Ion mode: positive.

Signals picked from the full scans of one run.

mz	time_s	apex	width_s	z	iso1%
667.618	945	1.9e1	5	-	-
568.546	945	6.0e1	10	-	-
495.437	945	1.6e1	6	-	-
554.534	946	6.3e1	5	-	-
532.453	946	2.7e1	4	-	-
538.500	946	7.1e1	19	-	-
648.602	946	4.9e1	3	-	-
595.561	946	3.8e1	6	-	-
599.383	946	3.4e1	5	-	-
572.492	946	3.2e1	6	-	-
684.592	946	2.3e1	13	-	-
975.486	947	7.9e1	3	-	-
937.521	947	6.1e1	5	-	-
560.483	947	5.2e1	10	-	-
600.516	947	3.9e1	5	-	-
628.538	947	3.7e1	5	-	-
145.956	947	2.9e1	9	-	-
509.462	947	2.6e1	5	-	-
656.566	947	2.3e1	5	-	-
700.621	947	1.9e1	5	-	-
354.177	947	8.0e1	3	-	-
579.530	947	4.5e1	4	-	-
293.235	947	4.2e1	3	-	-
498.473	947	3.5e1	14	-	-
517.087	947	1.9e1	4	-	-
500.489	947	1.9e1	5	-	-
927.179	947	1.6e1	7	-	-
636.593	948	5.5e1	8	-	-
541.522	948	3.4e1	11	-	-
569.555	948	2.7e1	5	-	-
537.488	948	2.5e1	4	-	-
514.497	948	2.0e1	10	-	-
567.308	948	1.9e1	7	-	-
353.186	948	1.6e1	4	-	-
550.494	948	8.0e1	15	-	-
638.597	948	4.3e1	5	-	-
413.248	948	3.5e1	2	-	-
556.540	948	2.7e1	5	-	-
631.553	948	2.6e1	4	-	-
369.185	948	1.9e1	4	-	-
